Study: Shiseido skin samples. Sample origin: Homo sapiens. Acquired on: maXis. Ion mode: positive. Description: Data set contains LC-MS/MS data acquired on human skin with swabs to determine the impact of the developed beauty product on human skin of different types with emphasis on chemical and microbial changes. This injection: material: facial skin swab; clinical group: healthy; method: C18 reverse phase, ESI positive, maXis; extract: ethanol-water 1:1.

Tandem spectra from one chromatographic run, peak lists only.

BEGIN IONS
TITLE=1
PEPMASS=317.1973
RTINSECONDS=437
154.0569 4
167.0618 4
176.0659 3
181.0383 2
189.0399 3
189.0774 5
198.0830 24
207.0517 3
219.0501 2
237.0642 3
263.0783 13
281.0896 2
283.2640 21
284.2669 5
289.0949 2
299.1824 2
307.1062 12
317.1973 100
END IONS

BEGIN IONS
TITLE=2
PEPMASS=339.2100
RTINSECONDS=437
145.0503 8
154.0564 9
167.0636 11
198.0830 6
207.0550 6
211.0885 6
219.0532 8
220.0940 20
251.0762 5
263.0796 5
283.2638 26
284.2694 10
286.1791 4
307.1096 4
319.1948 5
333.1240 5
337.2067 17
339.2113 100
END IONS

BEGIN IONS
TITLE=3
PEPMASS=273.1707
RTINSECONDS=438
132.0440 3
141.0483 2
145.0534 2
154.0577 40
161.0668 2
175.0263 2
181.0388 2
219.0502 4
237.0667 2
251.1615 5
252.1687 2
260.1665 2
263.0815 5
273.1712 100
END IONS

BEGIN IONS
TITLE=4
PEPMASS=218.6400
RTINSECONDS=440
85.0632 14
95.0862 49
98.9768 25
119.0015 11
121.0974 16
131.0026 45
137.0087 12
139.1111 19
149.0120 98
153.1203 11
167.0217 67
168.0281 15
198.0419 12
207.1336 45
207.2664 16
216.1371 20
217.1054 100
217.1305 24
END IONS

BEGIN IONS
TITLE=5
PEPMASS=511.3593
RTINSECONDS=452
101.0965 6
133.0903 5
161.0619 7
221.0676 5
254.2816 7
275.1124 14
288.6873 5
309.2758 10
311.2994 10
320.1098 5
344.3034 7
346.7277 6
466.0469 6
507.4787 6
508.4395 5
508.5186 7
509.3416 19
511.3586 100
END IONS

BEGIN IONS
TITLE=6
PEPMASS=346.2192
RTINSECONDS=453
182.0746 11
187.0577 6
204.0298 5
213.0882 16
219.0253 5
227.1065 5
233.0684 8
251.0788 7
269.2509 14
270.2530 8
277.1018 5
283.2633 9
295.1109 6
311.2924 7
312.2967 11
329.8974 6
344.2357 7
346.2187 100
END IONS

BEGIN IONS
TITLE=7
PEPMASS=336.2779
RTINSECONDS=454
93.0566 10
131.0059 32
149.0854 11
170.1958 11
177.1267 32
221.0428 30
224.1305 29
252.8703 23
270.9294 21
296.1919 12
299.2284 16
300.3598 9
308.9062 24
313.2101 11
317.3065 19
318.3125 24
331.2111 19
336.2765 100
END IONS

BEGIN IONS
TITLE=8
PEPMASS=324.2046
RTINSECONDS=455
83.0866 9
152.0660 8
160.0607 11
163.1205 8
178.1323 10
183.0735 7
191.0701 7
213.0411 7
249.0695 7
257.2572 8
273.1382 6
277.0822 7
283.2738 8
294.3555 13
307.1041 6
311.2966 8
312.3086 7
324.2050 100
END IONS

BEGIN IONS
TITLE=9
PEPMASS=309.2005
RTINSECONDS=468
97.0683 4
123.1249 5
154.0590 9
163.0271 4
163.1477 6
176.0706 53
181.1587 3
185.1727 4
189.0390 5
205.0446 3
219.0529 10
263.0841 18
267.1306 4
281.0899 4
297.2860 4
307.1059 12
307.1430 4
309.2010 100
END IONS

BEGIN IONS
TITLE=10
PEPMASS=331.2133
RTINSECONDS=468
145.0226 3
152.0559 3
155.0539 3
168.0682 3
176.0684 4
198.0848 41
200.0798 3
207.0519 6
219.0525 5
237.0683 3
263.0792 11
307.1076 13
308.1158 4
311.2932 20
312.2915 3
329.0925 4
329.1906 4
331.2122 100
END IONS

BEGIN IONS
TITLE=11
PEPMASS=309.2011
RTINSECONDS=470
154.0576 8
167.0669 7
175.0253 8
176.0705 60
181.0398 3
207.0556 3
225.2156 3
237.0657 5
239.0578 5
263.0775 34
264.0829 6
275.2912 3
281.0970 6
287.1954 5
291.2829 6
293.1725 4
307.1083 23
309.2010 100
END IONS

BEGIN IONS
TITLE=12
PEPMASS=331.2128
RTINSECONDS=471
110.1033 4
145.0491 7
167.0680 10
176.0657 5
189.0782 8
198.0813 31
207.0528 13
219.0522 8
233.0763 4
237.0631 4
245.0703 6
263.0828 12
307.1078 10
308.1081 6
311.2923 19
313.3002 8
329.1966 9
331.2128 100
END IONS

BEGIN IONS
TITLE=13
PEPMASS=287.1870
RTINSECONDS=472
131.0028 4
132.0439 9
145.1409 5
154.0571 100
156.0534 6
167.1424 6
193.0414 10
211.0417 5
219.0531 27
237.0694 18
245.0548 5
263.0772 35
264.0719 5
271.2729 7
274.1755 4
285.2428 5
287.1863 71
END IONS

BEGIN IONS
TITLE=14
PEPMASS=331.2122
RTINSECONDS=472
125.1304 3
145.0556 4
154.0534 4
163.0265 3
175.0222 3
189.0715 3
197.0812 4
198.0830 36
219.0508 9
237.0633 14
251.0801 4
263.0794 14
297.2044 3
307.1024 9
311.2433 4
311.2931 23
312.2963 9
331.2126 100
END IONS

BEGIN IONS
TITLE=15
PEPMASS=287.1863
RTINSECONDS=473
100.9938 7
149.0091 9
154.0562 74
175.0283 12
177.0238 9
201.0403 5
205.0343 7
218.9337 6
219.0534 6
220.0609 5
221.0662 7
231.9343 7
243.3073 6
263.0776 5
264.0871 6
265.1784 11
281.0875 7
287.1875 100
END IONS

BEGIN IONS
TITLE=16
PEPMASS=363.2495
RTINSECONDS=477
123.1157 3
138.9982 7
151.0982 3
158.9693 2
159.2079 1
164.0812 2
182.9711 2
184.8942 3
223.1065 2
251.1238 18
300.8863 3
347.2871 2
352.2076 2
363.2508 100
END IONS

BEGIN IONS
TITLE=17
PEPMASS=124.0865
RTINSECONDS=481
123.0921 10
124.0424 4
124.0870 100
END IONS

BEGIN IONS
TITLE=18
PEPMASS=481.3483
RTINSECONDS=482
133.0594 2
247.2559 2
263.1379 1
298.1676 2
311.2954 1
316.2019 2
322.8528 1
368.3108 1
374.2659 1
400.8469 2
424.3167 1
443.1607 1
461.2693 1
479.3451 1
479.8242 1
481.3486 100
END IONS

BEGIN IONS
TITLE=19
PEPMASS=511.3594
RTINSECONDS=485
107.0688 14
109.0999 8
184.8986 12
252.9622 11
280.2528 11
284.1804 13
308.9010 14
333.2448 9
339.2165 10
387.2135 10
453.2266 9
472.9482 9
495.4747 9
507.5029 15
508.4060 9
509.3493 20
509.5200 9
511.3620 100
END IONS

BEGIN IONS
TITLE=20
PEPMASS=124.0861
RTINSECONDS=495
123.0957 10
123.9603 4
124.0880 100
124.3574 2
END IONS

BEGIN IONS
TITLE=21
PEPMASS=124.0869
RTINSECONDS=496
123.0871 10
124.0299 4
124.0878 100
END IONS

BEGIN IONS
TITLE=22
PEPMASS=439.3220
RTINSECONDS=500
160.9865 2
163.1467 3
170.9928 2
189.0373 3
199.0486 3
223.1550 3
303.9070 2
376.8166 2
393.2564 2
396.2316 3
401.8429 3
412.4114 2
418.8192 2
432.2536 4
436.4079 2
437.2330 26
437.3105 2
439.3188 100
END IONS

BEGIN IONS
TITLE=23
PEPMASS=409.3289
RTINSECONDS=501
117.0851 4
130.0502 3
208.1268 2
214.2450 4
242.3033 3
293.2180 3
330.9557 4
342.8298 4
369.2103 3
373.2704 3
407.3576 2
409.3281 100
END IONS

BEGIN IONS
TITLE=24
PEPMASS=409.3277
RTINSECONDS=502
203.1020 3
351.3228 3
367.3569 2
369.2059 3
374.8084 2
377.3441 3
407.1661 2
407.3138 5
409.3303 100
END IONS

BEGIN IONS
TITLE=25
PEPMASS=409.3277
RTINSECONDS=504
80.9490 15
176.0674 10
308.0895 14
310.2628 8
361.3612 8
371.4455 9
388.8338 8
392.3769 12
407.2992 11
409.3294 100
END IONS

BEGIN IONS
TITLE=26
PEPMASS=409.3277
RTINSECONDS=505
90.9758 4
95.0859 4
132.9922 5
203.1826 6
293.2144 5
327.3043 6
357.8375 5
407.2364 5
407.2932 3
407.4363 2
409.3286 100
END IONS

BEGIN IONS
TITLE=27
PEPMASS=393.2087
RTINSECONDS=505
135.1169 9
167.0280 1
207.0535 7
214.0363 5
222.9070 9
252.9590 7
276.8511 7
306.0402 6
313.1475 5
358.8412 6
376.2855 3
377.3440 5
391.3372 6
393.2123 100
END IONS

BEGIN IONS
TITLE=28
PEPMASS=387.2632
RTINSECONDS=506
99.0825 3
249.1828 5
271.2573 6
283.2569 5
311.2928 10
312.2989 4
322.8351 4
340.8358 3
342.7659 4
342.8501 4
353.9573 4
385.1850 3
385.2440 7
387.2667 100
END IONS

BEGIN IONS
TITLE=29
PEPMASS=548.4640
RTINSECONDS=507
159.0874 31
193.0125 32
240.9143 28
280.2593 24
283.1751 25
283.1972 25
285.2398 33
311.2900 29
339.8727 32
390.7899 38
482.7841 29
502.8204 24
526.3270 38
527.9846 59
537.0078 32
546.3326 25
546.4907 37
548.4601 100
END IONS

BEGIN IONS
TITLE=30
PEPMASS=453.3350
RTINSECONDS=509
131.0891 6
187.0383 12
247.0095 5
248.1377 3
266.1172 2
378.3720 6
393.9318 6
419.8364 4
446.8162 5
450.2372 8
451.1978 5
451.3399 42
451.4539 2
453.3341 100
END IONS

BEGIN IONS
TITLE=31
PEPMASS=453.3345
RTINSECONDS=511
184.8892 3
248.1322 3
257.2348 3
265.0930 3
316.2841 3
386.7389 3
417.3347 3
429.2944 2
434.3096 4
451.3382 54
451.4870 2
453.3353 100
END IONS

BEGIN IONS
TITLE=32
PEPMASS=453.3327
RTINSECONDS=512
257.2166 4
370.2090 5
425.2440 5
451.3407 100
END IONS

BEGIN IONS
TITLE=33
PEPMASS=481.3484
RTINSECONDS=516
218.9359 9
240.9178 11
242.2451 19
254.2466 13
300.2926 11
328.2591 10
360.8456 13
366.1058 14
393.1053 9
418.8303 13
423.3456 11
424.3478 10
438.2744 14
438.8267 8
444.2998 9
479.1085 7
479.3572 14
481.3557 100
END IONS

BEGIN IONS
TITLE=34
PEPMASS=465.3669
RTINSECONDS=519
174.1307 12
227.1909 10
240.9247 16
255.2376 15
283.2634 9
311.2891 11
347.9428 8
398.8463 9
401.7957 5
420.7820 7
425.3301 10
439.1853 11
441.8365 11
449.3734 11
462.9357 14
463.0360 8
463.3767 11
465.3676 100
END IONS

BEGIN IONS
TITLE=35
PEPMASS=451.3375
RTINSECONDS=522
245.1129 17
384.3146 6
423.2564 13
432.8227 16
449.3575 100
END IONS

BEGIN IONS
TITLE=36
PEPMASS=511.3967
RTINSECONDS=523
144.9330 12
234.1415 9
238.2489 23
244.2182 8
255.2291 8
438.8333 5
450.8246 7
451.3242 6
493.4497 9
494.3587 9
494.4440 9
495.4544 7
508.3766 12
508.4943 7
509.3283 8
509.3764 10
509.4467 8
511.3955 100
END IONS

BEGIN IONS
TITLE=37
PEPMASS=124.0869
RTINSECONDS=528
91.0519 3
124.0868 100
END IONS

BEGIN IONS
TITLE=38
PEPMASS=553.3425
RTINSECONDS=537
100.1175 4
142.9362 7
309.2734 5
311.2527 5
327.2093 6
329.7278 4
422.7962 7
441.2090 7
445.7720 5
454.3186 5
497.2301 6
497.2765 100
498.2840 43
499.2828 20
500.4267 6
515.2914 4
536.5066 5
550.4769 5
END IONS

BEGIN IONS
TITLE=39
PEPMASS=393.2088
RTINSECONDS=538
133.0830 4
158.9661 7
226.9552 4
260.0049 3
300.2406 2
322.2484 4
323.2611 9
328.9842 3
352.9516 4
377.3210 1
391.1940 4
391.2548 3
393.2070 100
END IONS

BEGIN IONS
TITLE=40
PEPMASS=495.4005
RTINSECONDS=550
119.0866 2
122.9827 2
125.9723 3
200.9806 2
226.2271 3
257.2056 2
272.2450 4
285.2333 2
286.2679 2
310.3212 2
311.2781 2
314.8603 3
360.8502 2
366.8180 2
446.3710 2
457.4685 2
493.3891 3
495.4006 100
END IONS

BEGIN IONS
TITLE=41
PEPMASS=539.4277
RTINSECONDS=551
95.0841 4
148.1034 4
158.9628 3
234.9875 2
282.2772 7
299.3068 3
324.1753 4
353.2634 3
374.2231 5
481.3467 2
498.2913 4
500.3806 4
522.4232 2
522.5042 3
536.3273 3
537.4124 17
537.5374 9
539.4272 100
END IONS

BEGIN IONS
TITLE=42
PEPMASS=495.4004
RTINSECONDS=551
103.0766 5
158.1141 4
158.9622 11
176.9799 5
187.1548 4
243.9496 7
271.2297 7
320.2935 3
324.8699 4
360.8581 3
382.8271 3
412.9422 5
426.1561 3
450.2353 4
453.3665 4
475.2897 3
478.7839 4
495.4005 100
END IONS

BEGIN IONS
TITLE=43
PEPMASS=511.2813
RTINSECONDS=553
134.0947 5
142.9385 100
144.9263 5
160.9485 21
161.1359 7
249.0688 6
250.2464 9
264.2695 10
265.2789 7
268.1535 6
276.1509 5
359.8311 5
375.0054 5
422.7987 5
469.3817 5
492.4640 6
509.4108 10
511.2791 22
END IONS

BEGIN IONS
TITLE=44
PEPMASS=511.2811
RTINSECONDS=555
142.9388 100
144.9409 7
160.9485 13
511.2796 25
END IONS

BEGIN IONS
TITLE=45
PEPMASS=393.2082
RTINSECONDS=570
392.7574 3
393.2085 100
393.2795 4
END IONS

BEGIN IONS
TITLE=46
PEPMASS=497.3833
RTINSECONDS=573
208.9120 10
341.3526 8
494.2742 14
494.7907 13
495.2430 6
497.3879 100
END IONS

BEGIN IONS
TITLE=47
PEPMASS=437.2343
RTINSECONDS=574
238.8825 16
297.2338 10
298.8802 5
300.9772 8
435.2446 9
437.2355 100
END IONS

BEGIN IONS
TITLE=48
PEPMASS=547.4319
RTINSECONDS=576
194.1930 3
219.2048 8
264.1814 5
271.2220 6
272.2323 4
282.2737 6
283.2878 4
292.3008 5
300.2955 9
327.2288 4
356.3126 4
479.3962 5
500.7736 3
513.2913 3
528.4193 4
544.6651 5
545.3620 5
547.4336 100
END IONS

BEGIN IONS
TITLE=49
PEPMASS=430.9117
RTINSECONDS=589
158.9614 22
226.9509 100
226.9791 32
255.1562 24
294.9383 28
322.8706 23
385.2288 32
410.4386 23
415.2453 43
428.4443 22
429.2677 27
END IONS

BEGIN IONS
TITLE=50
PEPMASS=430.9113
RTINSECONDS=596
158.9575 12
226.9497 100
227.9602 9
290.8323 7
294.9372 7
300.8885 22
301.0971 11
301.8823 4
318.9485 13
322.8718 8
362.9319 8
367.4129 11
368.8745 8
411.3122 8
412.4510 6
428.3453 16
429.2401 7
429.3216 11
END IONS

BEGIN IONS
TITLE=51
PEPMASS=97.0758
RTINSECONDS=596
97.0755 100
97.1111 11
END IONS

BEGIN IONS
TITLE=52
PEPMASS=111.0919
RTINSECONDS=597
78.9999 23
88.0234 66
93.0770 7
98.9595 13
100.0144 37
100.9597 14
111.0903 100
END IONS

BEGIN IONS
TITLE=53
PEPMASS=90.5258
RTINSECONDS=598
79.0174 43
88.0230 100
88.5235 11
END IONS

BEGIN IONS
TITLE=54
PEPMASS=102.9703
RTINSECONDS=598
79.0186 6
84.9599 100
88.0238 21
97.0299 11
102.9707 32
END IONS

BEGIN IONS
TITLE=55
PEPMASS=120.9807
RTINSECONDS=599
84.9597 100
102.9702 41
120.9808 41
END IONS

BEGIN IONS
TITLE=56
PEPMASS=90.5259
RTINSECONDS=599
79.0202 23
80.0355 7
88.0233 100
END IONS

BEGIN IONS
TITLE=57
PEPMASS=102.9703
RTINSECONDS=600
79.0199 12
84.9595 100
88.0232 43
97.0296 22
102.9701 33
END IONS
